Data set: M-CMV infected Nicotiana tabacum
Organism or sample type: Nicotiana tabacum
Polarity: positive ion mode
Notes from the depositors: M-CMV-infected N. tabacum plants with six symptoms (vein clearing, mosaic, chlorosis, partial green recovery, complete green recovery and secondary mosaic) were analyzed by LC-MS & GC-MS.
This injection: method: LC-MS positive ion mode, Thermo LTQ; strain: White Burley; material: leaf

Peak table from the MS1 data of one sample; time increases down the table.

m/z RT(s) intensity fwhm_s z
710.5 310 2.0e4 3 -
894.7 310 1.9e4 11 -
551.6 310 1.9e4 9 -
643.2 310 4.0e4 3 -
993.8 310 1.8e4 4 -
973.4 310 1.8e4 2 -
400.5 310 1.6e4 5 -
491.7 311 3.0e4 2 -
792.6 311 1.7e4 2 -
631.3 311 1.7e4 12 -
458.7 311 1.6e4 3 -
401.4 311 1.6e4 8 -
553.5 311 6.6e4 3 1
238.1 311 4.3e4 2 -
480.6 311 2.9e4 2 1
693.9 311 2.7e4 2 -
685.1 311 2.5e4 2 -
237.2 311 2.1e4 3 -
246.2 311 2.0e4 10 -
768.6 311 2.0e4 4 -
722.9 311 1.9e4 3 -
847.4 311 1.9e4 3 -
514.6 312 3.9e4 3 -
409.4 312 3.9e4 3 -
229.2 312 2.9e4 3 -
828.6 312 2.7e4 9 1
387.3 312 2.4e4 2 -
388.3 312 1.9e4 3 -
158.4 312 1.8e4 4 -
294.2 312 9.3e4 2 -
228.2 312 2.3e4 6 -
768.2 312 2.3e4 9 -
265.2 312 8.9e4 2 -
310.2 312 8.3e4 2 -
515.6 312 6.0e4 2 -
881.7 312 5.9e4 3 -
284.1 312 5.8e4 2 -
266.2 312 4.9e4 2 -
509.5 312 3.9e4 2 -
516.7 312 3.9e4 2 -
315.4 312 3.5e4 1 -
216.2 312 3.2e4 5 -
510.3 312 2.6e4 3 -
233.2 312 2.6e4 2 -
260.2 312 2.5e4 3 -
898.7 312 2.5e4 4 -
191.1 312 2.4e4 5 -
369.5 312 2.4e4 4 -
877.7 312 1.8e4 7 -
118.9 312 1.6e4 5 -
290.2 312 1.6e4 4 -
261.3 312 1.6e4 8 -
370.3 313 5.3e4 3 -
289.3 313 3.8e4 3 -
243.4 313 2.5e4 3 -
408.5 313 2.0e4 8 -
208.2 313 1.7e4 9 -
979.2 313 4.3e4 3 -
407.4 313 3.7e4 7 -
700.6 313 2.8e4 5 -
875.9 313 2.8e4 8 -
775.7 313 2.0e4 5 -
757.5 313 1.9e4 5 -
622.7 313 1.9e4 4 -
815.2 313 1.6e4 5 -
727.1 314 8.0e4 2 -
880.3 314 7.3e4 5 -
344.3 314 6.8e4 3 -
457.0 314 4.9e4 2 -
374.1 314 3.2e4 2 -
766.2 314 2.7e4 8 1
364.3 314 2.4e4 2 -
997.0 314 1.7e4 2 -
931.8 314 1.7e4 6 -
791.7 314 2.3e4 5 -
512.4 314 1.9e4 3 -
931.5 314 1.8e4 5 -
343.3 314 8.3e4 4 -
375.4 314 6.8e4 3 -
379.1 314 6.0e4 3 1
363.5 314 4.0e4 2 -
644.8 314 3.9e4 3 -
437.5 314 3.3e4 2 1
906.3 314 3.2e4 6 -
885.1 314 2.7e4 5 -
485.1 314 2.3e4 4 -
485.8 314 1.9e4 2 -
988.0 314 1.9e4 3 -
804.7 314 1.8e4 5 -
919.7 314 1.7e4 4 -
331.3 315 7.6e4 5 -
925.7 315 6.8e4 4 -
683.4 315 5.4e4 2 1
682.5 315 4.6e4 4 -
321.3 315 4.3e4 4 -
621.6 315 2.7e4 9 -
991.8 315 2.4e4 3 -
262.1 315 2.1e4 7 -
705.4 315 2.0e4 4 -
853.1 315 2.0e4 3 -
968.8 315 1.8e4 3 -
294.2 315 6.8e4 2 -
311.2 315 5.2e4 5 -
637.8 315 3.3e4 5 -
530.9 315 1.9e4 5 -
948.6 315 1.7e4 3 -
309.4 316 6.8e4 4 -
724.3 316 4.8e4 2 -
902.5 316 3.9e4 3 -
307.2 316 3.7e4 3 -
679.9 316 3.7e4 4 -
887.8 316 3.4e4 4 -
677.6 316 3.0e4 2 -
299.4 316 2.8e4 2 -
373.6 316 2.8e4 5 -
855.5 316 2.5e4 6 -
891.8 316 2.3e4 2 -
747.8 316 2.1e4 4 -
260.1 316 2.1e4 5 -
999.3 316 2.1e4 4 -
536.5 316 1.9e4 6 -
932.8 316 1.9e4 3 -
600.6 316 1.9e4 4 -
952.7 316 1.9e4 6 1
308.2 316 1.8e4 6 -
878.0 316 1.8e4 6 -
292.4 316 1.8e4 2 -
715.6 316 1.7e4 5 -
771.7 316 1.7e4 4 -
524.4 316 1.7e4 5 -
478.3 316 8.3e4 2 -
905.8 316 4.7e4 6 1
355.2 316 4.7e4 5 -
483.5 316 4.4e4 2 -
384.2 316 4.0e4 5 1
881.3 316 4.0e4 5 -
663.1 316 3.5e4 2 -
739.4 316 3.2e4 4 -
122.9 316 2.9e4 5 -
677.2 316 2.6e4 3 -
923.6 316 1.8e4 4 -
681.7 317 5.8e4 2 -
904.3 317 3.2e4 4 -
675.7 317 3.0e4 3 1
864.7 317 2.4e4 4 -
738.3 317 2.4e4 4 -
865.8 317 2.3e4 3 -
230.2 317 2.0e4 9 -
915.4 317 2.0e4 3 -
945.8 317 1.9e4 4 -
892.4 317 2.0e4 2 -
610.3 317 1.7e4 9 -
705.9 318 8.1e4 2 -
535.2 318 3.7e4 2 -
643.7 318 3.7e4 7 -
389.4 318 3.5e4 2 -
853.7 318 2.9e4 11 -
931.9 318 2.8e4 2 -
882.7 318 2.7e4 3 -
697.0 318 2.6e4 2 -
947.7 318 2.5e4 4 -
370.3 318 1.9e4 2 -
754.8 318 1.8e4 4 -
333.4 318 4.2e4 2 -
332.3 318 4.0e4 2 -
863.7 318 3.2e4 2 -
905.0 318 2.9e4 4 -
267.3 318 2.7e4 6 -
889.7 318 2.3e4 9 1
867.8 318 1.9e4 5 -
160.3 318 1.7e4 4 -
241.2 318 1.6e4 6 -
858.6 318 4.5e4 2 -
833.9 318 4.2e4 2 -
996.6 318 3.7e4 2 -
832.8 318 3.5e4 3 -
393.5 318 3.4e4 2 -
773.8 318 2.6e4 5 -
284.3 318 2.3e4 2 -
388.3 318 2.2e4 3 -
649.7 318 2.2e4 2 -
513.6 318 2.1e4 3 -
193.1 318 2.0e4 25 -
732.6 318 2.0e4 5 -
664.6 318 1.9e4 15 -
733.7 318 1.8e4 3 -
374.4 318 1.6e4 8 -
713.6 318 1.6e4 4 -
743.5 319 7.8e4 2 1
599.4 319 4.3e4 4 1
618.6 319 3.3e4 3 -
598.8 319 3.0e4 6 -
615.8 319 2.1e4 4 -
592.8 319 6.6e4 2 -
571.5 319 6.1e4 2 -
594.3 319 5.3e4 4 -
594.9 319 4.9e4 3 -
595.6 319 4.2e4 4 1
642.8 319 3.2e4 7 -
503.6 319 3.0e4 3 -
